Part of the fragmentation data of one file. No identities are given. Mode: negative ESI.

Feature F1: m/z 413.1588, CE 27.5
Mass	height
85.0283	1
97.0650	2
117.0338	5
119.0494	35
121.0286	2
145.0289	25
161.0240	4
163.0396	25
331.1557	100
332.1591	11

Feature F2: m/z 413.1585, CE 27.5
Mass	height
80.9157	3
133.0288	6
135.0445	36
161.0239	43
162.0273	2
179.0345	5
243.0145	2
261.0260	4
331.1557	100
332.1590	11

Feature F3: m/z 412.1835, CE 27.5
Mass	height
59.0126	1
61.9872	100
352.1948	1

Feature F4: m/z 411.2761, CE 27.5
Mass	height
59.0127	100

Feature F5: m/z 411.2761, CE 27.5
Mass	height
59.0126	100
78.9581	1
152.9958	2

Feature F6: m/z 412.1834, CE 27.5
Mass	height
59.0127	2
61.9872	100
71.0126	1
89.0236	1
188.0715	2
352.1955	1

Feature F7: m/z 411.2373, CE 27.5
Mass	height
119.0494	23
145.0289	67
171.1022	22
193.0844	45
211.1337	21
233.1162	100
251.1158	20
251.1258	24
329.2338	81
351.2159	94

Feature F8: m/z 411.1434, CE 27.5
Mass	height
59.0127	1
117.0337	15
119.0495	7
121.0288	3
145.0289	98
146.0322	6
162.0317	4
163.0395	5
329.1400	100
330.1437	12

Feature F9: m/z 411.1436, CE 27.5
Mass	height
133.0288	5
134.0367	3
135.0445	20
137.0238	2
161.0239	22
175.0245	2
179.0347	16
219.0147	2
329.1402	100
330.1433	11

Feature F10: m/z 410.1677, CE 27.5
Mass	height
59.0126	2
61.9872	100
350.1811	2

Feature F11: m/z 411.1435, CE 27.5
Mass	height
117.0337	3
119.0494	2
121.0286	2
133.0288	9
135.0446	2
145.0289	15
161.0240	55
285.1503	3
329.1401	100
330.1436	11

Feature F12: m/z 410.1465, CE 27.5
Mass	height
61.9872	100
119.0494	5
135.0445	4
145.0288	6
161.0237	3
163.0396	5
179.0348	2
329.1393	4
347.1506	15
348.1547	2

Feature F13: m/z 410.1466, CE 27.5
Mass	height
61.9872	100
97.0651	1
133.0288	4
134.0368	2
135.0445	19
137.0239	1
161.0239	19
179.0346	15
347.1506	90
348.1542	11

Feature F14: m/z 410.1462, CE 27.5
Mass	height
59.0126	5
109.0288	8
123.0444	40
147.0445	6
149.0604	4
164.0712	12
165.0552	5
206.0481	11
206.0822	100
207.0853	5

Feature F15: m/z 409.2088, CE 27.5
Mass	height
59.0126	100
71.0127	12
85.0282	5
89.0234	4
101.0235	10
113.0235	7
161.0451	10
349.1873	49
350.1897	4
393.1763	5

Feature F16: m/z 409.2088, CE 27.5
Mass	height
59.0127	100
71.0127	20
73.0284	27
89.0235	9
101.0234	15
119.0343	5
161.0450	41
191.0555	5
349.1876	99
350.1909	9

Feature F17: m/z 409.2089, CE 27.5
Mass	height
59.0126	100
71.0127	35
85.0284	9
89.0234	36
101.0235	25
113.0236	17
119.0342	16
161.0450	13
187.1338	7
349.1872	61

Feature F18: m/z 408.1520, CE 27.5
Mass	height
59.0126	28
60.0160	3
61.9872	100
71.0127	6
89.0235	3
101.0235	5
113.0238	2
161.0448	3
348.1756	11
349.1868	5

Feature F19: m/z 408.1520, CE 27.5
Mass	height
59.0126	5
61.9872	100
71.0127	2
89.0233	2
101.0233	2
113.0236	1
161.0452	1
349.1873	3

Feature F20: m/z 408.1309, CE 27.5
Mass	height
57.0334	2
59.0126	10
61.9872	100
133.0286	7
135.0445	13
161.0238	35
179.0345	16
345.1349	67
346.1381	8
408.1313	3

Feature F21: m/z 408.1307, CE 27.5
Mass	height
59.0126	5
61.9872	100
133.0288	4
135.0444	5
145.0287	3
161.0238	16
179.0345	3
301.1457	3
345.1349	27
346.1397	4

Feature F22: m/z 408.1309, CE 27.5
Mass	height
59.0126	2
61.9872	100
69.9987	2
133.0289	3
135.0446	2
161.0240	16
179.0348	3
345.1350	28
346.1375	3

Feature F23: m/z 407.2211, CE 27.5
Mass	height
69.9125	2
78.9579	100
96.9687	10
150.9797	1
152.9952	86
153.9987	1
171.0059	64
172.0096	1
407.2217	4

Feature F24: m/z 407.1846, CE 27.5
Mass	height
59.0126	100
71.0127	32
75.0074	23
101.0233	25
133.0289	20
135.0441	22
161.0241	38
161.0443	15
347.1724	19
407.1869	56

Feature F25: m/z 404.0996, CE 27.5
Mass	height
59.0126	4
61.9872	100
134.0370	1
135.0445	9
179.0346	15

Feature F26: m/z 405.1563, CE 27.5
Mass	height
59.0126	100
121.0287	13
132.0210	5
133.0288	16
135.0445	10
161.0239	13
179.0347	6
345.1345	30
346.1364	4
347.1507	19

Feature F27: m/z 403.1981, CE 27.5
Mass	height
59.0126	73
61.9871	14
69.3649	29
69.3690	100
86.2451	14
141.6295	13
145.0293	15
179.5873	12

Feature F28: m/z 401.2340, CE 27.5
Mass	height
117.0338	54
119.0496	4
121.0287	58
123.0444	19
133.0288	12
134.0369	5
145.0288	4
162.0317	21
163.0396	5
401.2341	100

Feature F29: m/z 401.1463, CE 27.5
Mass	height
59.0126	100
101.0235	2
135.0446	5
146.0367	17
161.0603	8
164.0474	13
179.0710	59
180.0742	4
315.1096	3
357.1205	2

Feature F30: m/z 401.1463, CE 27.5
Mass	height
59.0127	100
71.0127	8
89.0236	5
101.0234	3
135.0447	5
146.0367	17
161.0600	6
164.0475	13
179.0710	58
191.0558	17

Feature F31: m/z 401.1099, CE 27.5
Mass	height
59.0127	49
71.0127	18
75.0077	15
85.0285	21
113.0236	27
137.0604	21
151.0397	18
249.0622	24
267.0727	46
401.1097	100

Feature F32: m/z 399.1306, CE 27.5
Mass	height
59.0126	22
71.0127	24
73.0284	17
85.0284	11
101.0235	27
113.0236	9
121.0288	12
161.0450	26
251.1139	100
399.1297	13

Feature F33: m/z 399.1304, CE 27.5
Mass	height
59.0126	20
71.0127	20
73.0284	16
85.0284	9
101.0234	26
113.0236	7
121.0287	10
161.0450	23
251.1139	100
399.1298	12

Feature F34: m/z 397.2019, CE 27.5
Mass	height
119.0494	10
133.0288	13
134.0367	19
135.0445	29
137.0238	21
145.0288	58
161.0239	20
179.0347	23
315.1607	75
397.2029	100

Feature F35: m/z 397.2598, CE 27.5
Mass	height
59.0126	7
96.9591	16
158.0366	11
209.0611	6
213.0918	52
225.0927	22
367.2286	100
368.2331	13
379.2285	66
380.2333	11

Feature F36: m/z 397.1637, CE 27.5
Mass	height
59.0126	2
61.9872	1
117.0337	11
119.0495	6
121.0288	3
145.0289	64
146.0323	3
163.0395	4
315.1607	100
316.1640	12

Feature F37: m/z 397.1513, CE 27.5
Mass	height
59.0126	100
60.0160	1
133.0652	19
135.0445	10
163.0395	63
164.0431	3
178.0631	46
179.0667	3
193.0868	54
194.0903	4

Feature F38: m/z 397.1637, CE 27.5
Mass	height
59.0127	1
117.0337	7
119.0494	43
120.0524	2
121.0289	1
145.0289	47
146.0322	3
163.0397	5
315.1607	100
316.1641	11

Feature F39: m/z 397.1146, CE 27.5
Mass	height
147.0446	1
148.0523	2
149.0602	100
150.0318	1
150.0637	5
192.0659	1
193.0701	2

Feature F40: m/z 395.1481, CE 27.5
Mass	height
80.9158	5
133.0288	4
134.0364	3
135.0445	22
137.0238	3
161.0240	16
179.0346	19
219.0152	2
313.1453	100
314.1486	10

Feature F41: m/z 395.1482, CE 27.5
Mass	height
59.0127	5
71.0127	4
78.9579	100
89.0234	3
101.0235	4
135.0445	3
161.0451	3
233.0950	47
349.1874	8
395.1482	87

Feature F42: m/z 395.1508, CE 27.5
Mass	height
61.9872	3
117.0338	25
119.0494	42
121.0287	4
145.0289	100
146.0322	5
163.0396	31
231.1029	5
249.1136	22
395.1507	82

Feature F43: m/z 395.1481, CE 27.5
Mass	height
80.9158	4
133.0289	7
134.0369	3
135.0451	2
137.0238	3
161.0240	34
179.0343	3
313.1453	100
314.1486	12
353.1251	3

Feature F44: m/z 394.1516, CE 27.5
Mass	height
59.0126	1
61.9872	100
135.0446	1
161.0236	2

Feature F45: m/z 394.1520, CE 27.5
Mass	height
59.0126	4
61.9872	100
71.0128	1
133.0289	2
135.0446	6
161.0240	7
179.0346	4
183.1025	1
203.0346	2
311.0959	2

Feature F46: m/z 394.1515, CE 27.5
Mass	height
61.9872	100
70.0877	1
161.0239	5
331.1558	14
332.1592	1

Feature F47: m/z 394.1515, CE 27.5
Mass	height
61.9872	100
117.0337	4
119.0495	6
145.0289	15
161.0238	7
163.0396	5
249.1132	3
313.1453	4
331.1557	19
332.1598	2

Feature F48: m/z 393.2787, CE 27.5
Mass	height
53.7746	18
61.9874	21
63.2167	17
67.8195	20
69.9929	100
98.2052	23
122.7572	19
131.9045	19
159.5073	18
356.5040	19

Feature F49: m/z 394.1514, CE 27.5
Mass	height
61.9872	100
133.0289	1
135.0446	2
161.0238	9
331.1557	20
332.1598	3

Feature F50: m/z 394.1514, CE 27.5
Mass	height
61.9872	100
70.8802	2
119.0494	1
133.0292	1
135.0445	11
145.0289	8
161.0239	14
313.1451	14
331.1559	37
332.1584	4

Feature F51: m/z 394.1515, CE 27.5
Mass	height
61.9872	100
135.0444	3
161.0244	2
179.0345	2
331.1557	13
332.1605	1

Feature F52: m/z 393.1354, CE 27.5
Mass	height
117.0339	6
119.0495	66
120.0528	3
121.0288	3
145.0289	10
162.0314	1
163.0396	100
164.0430	5
229.0873	2
393.1356	16

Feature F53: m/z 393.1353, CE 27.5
Mass	height
117.0338	38
119.0495	100
121.0287	21
123.0445	7
133.0289	5
145.0289	62
162.0319	8
163.0396	100
229.0872	11
393.1352	97

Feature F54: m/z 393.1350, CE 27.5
Mass	height
59.0127	17
61.9872	23
78.9579	5
119.0494	57
145.0288	8
163.0396	100
171.1022	9
193.0846	9
311.2236	14
393.1365	16

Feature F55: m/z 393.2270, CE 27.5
Mass	height
59.0126	27
139.1123	45
171.1022	65
185.1179	14
193.0844	93
293.2132	16
311.2235	100
315.1948	15
333.2054	12
393.2229	16

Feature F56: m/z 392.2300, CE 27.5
Mass	height
59.0127	14
61.9872	100
64.0182	2
65.9974	6
122.0242	4
133.0288	3
150.0196	3
162.0194	3
177.0193	7
224.0208	2

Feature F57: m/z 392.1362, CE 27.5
Mass	height
59.0127	3
61.9872	100
133.0292	2
161.0240	14
329.1402	29
330.1431	4

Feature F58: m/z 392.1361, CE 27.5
Mass	height
59.0126	9
61.9872	100
64.0180	3
133.0288	6
161.0239	13
177.0185	4
224.0201	4
329.1402	39
330.1440	5
392.1357	45

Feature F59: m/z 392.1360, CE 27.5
Mass	height
59.0126	2
61.9872	100
135.0443	2
161.0239	2
179.0353	1
329.1399	8

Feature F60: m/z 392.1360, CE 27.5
Mass	height
64.0181	4
65.9973	15
122.0240	10
133.0287	5
149.0236	3
150.0191	7
161.0238	3
162.0186	4
177.0190	14
392.1359	100

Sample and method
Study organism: Michelia maudiae
Instrument: Q Exactive
Dataset: Reference metabolome of Michelia maudiae, several tissues, redundant spectra removed
